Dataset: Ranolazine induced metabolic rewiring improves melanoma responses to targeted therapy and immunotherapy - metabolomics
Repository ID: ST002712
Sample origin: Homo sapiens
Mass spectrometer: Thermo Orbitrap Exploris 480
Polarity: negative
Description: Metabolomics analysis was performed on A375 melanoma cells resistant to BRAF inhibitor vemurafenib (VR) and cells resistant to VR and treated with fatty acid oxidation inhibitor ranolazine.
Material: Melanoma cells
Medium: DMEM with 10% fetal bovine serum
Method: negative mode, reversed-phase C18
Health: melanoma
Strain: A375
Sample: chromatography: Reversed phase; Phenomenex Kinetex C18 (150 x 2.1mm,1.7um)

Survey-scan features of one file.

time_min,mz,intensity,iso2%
2.59,65.015,5.8e5,-
2.59,131.036,4.0e5,-
2.59,157.051,3.5e5,-
2.59,171.067,2.3e5,-
2.59,159.067,2.3e5,-
2.59,413.291,1.4e5,-
2.59,367.272,6.3e4,-
2.59,655.422,6.1e4,-
2.59,201.113,5.6e4,-
2.60,277.217,2.6e5,-
2.60,580.362,5.3e4,-
2.60,869.555,2.2e5,-
2.60,389.295,2.1e5,-
2.60,251.202,1.6e5,-
2.60,823.550,1.2e5,-
2.60,219.087,1.2e5,-
2.60,538.377,6.5e4,-
2.60,389.247,5.5e4,-
2.60,136.892,4.2e5,-
2.60,892.601,5.1e4,-
2.61,171.103,2.2e5,-
2.61,657.529,3.6e5,13
2.61,849.541,2.0e5,-
2.61,363.210,1.7e5,-
2.61,409.236,7.6e4,-
2.61,801.626,6.1e4,-
2.62,239.202,1.7e5,-
2.62,355.286,1.3e5,-
2.62,283.228,9.3e4,-
2.62,843.539,9.1e4,-
2.62,821.518,5.0e5,18
2.62,103.040,8.2e4,-
2.62,92.928,7.4e4,-
2.62,201.906,6.2e4,-
2.63,870.558,1.2e5,-
2.63,419.329,8.0e4,-
2.63,273.134,5.3e4,-
2.63,299.259,2.1e5,-
2.63,146.966,9.4e4,-
2.63,149.995,6.1e4,-
2.63,417.304,5.2e4,-
2.63,470.287,5.1e4,-
2.64,126.905,5.5e4,-
2.64,155.002,3.1e5,-
2.64,118.970,7.0e4,-
2.65,419.152,8.4e4,-
2.65,688.581,5.5e4,-
2.65,98.395,3.7e5,-
2.65,571.513,7.6e4,-
2.65,175.080,6.1e4,-
2.65,393.111,5.3e4,-
2.65,114.020,1.2e5,-
2.65,131.990,6.8e4,-
2.65,387.294,6.1e4,-
2.65,159.030,5.2e4,-
2.66,389.326,3.4e5,-
2.66,404.310,1.8e5,-
2.66,137.892,1.1e5,-
2.66,277.051,9.6e4,-
2.66,618.485,7.4e4,-
2.66,201.958,6.9e4,-
2.66,372.294,6.4e4,-
2.66,281.249,5.7e4,-
2.66,115.051,5.4e4,-
2.66,97.328,1.4e5,-
2.66,389.331,1.3e5,-
2.66,285.244,1.1e5,-
2.66,669.299,1.1e5,-
2.66,99.020,6.1e4,-
2.66,703.598,6.0e4,-
2.66,111.000,5.5e4,-
2.66,487.268,5.1e4,-
2.67,466.310,6.4e4,-
2.67,353.306,6.3e4,-
2.67,287.994,6.3e4,-
2.67,744.490,5.5e4,-
2.67,125.900,5.2e4,-
2.67,116.035,5.5e4,-
2.68,368.266,4.0e5,-
2.68,873.550,2.9e5,23
2.68,749.526,5.7e4,-
2.68,885.503,2.1e5,-
2.68,771.510,1.6e5,-
2.68,78.986,7.8e4,-
2.69,412.343,7.0e4,-
2.69,351.231,5.9e5,35
2.69,731.487,2.1e5,-
2.69,699.497,1.4e5,-
2.69,463.328,1.3e5,-
2.69,313.165,1.0e5,-
2.69,100.934,9.1e4,-
2.69,159.942,5.6e4,-
2.70,777.556,1.2e5,-
2.70,439.283,1.1e5,-
2.70,917.612,8.4e4,-
2.70,895.570,6.5e4,-
2.70,224.023,5.8e4,-
2.70,581.372,1.2e5,-
2.70,256.997,1.1e5,-
2.70,279.127,9.4e4,-
2.71,221.390,6.6e5,-
2.71,795.518,6.5e5,-
2.71,180.034,6.1e5,-
2.71,773.534,5.4e5,-
2.71,633.528,5.0e5,-
2.71,645.450,4.9e5,-
2.71,339.210,3.7e5,-
2.71,221.640,3.6e5,-
2.71,677.550,3.2e5,-
2.71,199.007,2.7e5,-
2.71,671.466,2.5e5,-
2.71,98.729,2.5e5,-
2.71,704.569,2.5e5,-
2.71,673.482,2.3e5,-
2.71,154.966,1.8e5,-
2.71,221.386,1.8e5,-
2.71,740.524,1.7e5,-
2.71,886.642,1.6e5,-
2.71,757.503,1.6e5,-
2.71,485.271,1.5e5,-
2.71,619.434,1.4e5,-
2.71,680.478,1.1e5,-
2.71,221.637,1.1e5,-
2.71,732.490,1.1e5,-
2.71,160.937,9.8e4,-
2.71,937.580,9.3e4,-
2.71,513.356,8.5e4,-
2.71,671.565,8.4e4,-
2.71,784.513,6.3e4,-
2.71,119.933,5.8e4,-
2.71,156.996,5.6e4,-
2.71,216.854,4.8e5,-
2.71,135.945,2.7e5,-
2.71,138.971,2.6e5,-
2.71,196.029,2.0e5,-
2.71,653.459,1.6e5,-
2.71,309.174,1.4e5,-
2.71,651.460,1.3e5,-
2.71,679.547,1.2e5,-
2.71,743.523,1.2e5,-
2.71,103.004,1.2e5,-
2.71,217.854,1.0e5,-
2.71,277.184,9.7e4,-
2.71,168.989,8.8e4,-
2.71,647.466,8.1e4,-
2.72,821.535,3.6e5,-
2.72,248.080,2.8e5,-
2.72,99.926,1.5e5,-
2.72,259.013,1.3e5,-
2.72,786.508,6.8e4,-
2.72,512.290,6.6e4,-
2.72,152.002,1.4e5,-
2.72,200.986,1.3e5,-
2.72,369.267,6.5e4,-
2.72,281.143,5.5e4,-
2.73,133.992,1.1e5,-
2.73,111.000,8.8e4,-
2.73,683.416,8.6e4,-
2.73,255.088,7.8e4,-
2.73,125.900,5.8e4,-
2.73,68.996,1.3e5,-
2.73,967.553,1.3e5,-
2.74,659.544,1.6e5,-
2.74,369.259,9.7e4,-
2.74,159.030,5.6e4,-
2.74,953.537,9.4e4,-
2.74,101.397,8.4e4,-
2.74,97.328,8.3e4,-
2.74,221.082,5.5e4,-
2.74,269.212,9.2e4,-
2.75,213.186,6.6e4,-
2.75,451.292,6.4e4,-
2.75,885.504,3.5e5,-
2.75,137.987,1.2e5,-
2.75,525.201,8.2e4,-
2.75,551.362,7.7e4,-
2.76,79.943,5.2e5,-
2.76,512.362,4.3e5,-
2.76,135.895,4.3e5,-
2.76,88.004,4.0e5,-
2.76,583.513,3.7e5,-
2.76,101.286,3.2e5,-
2.76,80.055,1.8e5,-
2.76,101.397,1.8e5,-
2.76,132.900,1.4e5,-
2.76,97.328,1.3e5,-
2.76,77.053,1.3e5,-
2.76,137.892,1.2e5,-
2.76,585.528,1.1e5,-
2.76,128.035,1.1e5,-
2.76,590.339,8.4e4,-
2.76,538.377,8.4e4,-
2.76,838.558,8.0e4,-
2.76,241.996,8.0e4,-
2.76,487.268,7.9e4,-
2.76,231.087,7.8e4,-
2.76,291.200,7.7e4,-
2.76,187.061,7.3e4,-
2.76,813.548,6.8e4,-
2.76,614.562,6.7e4,-
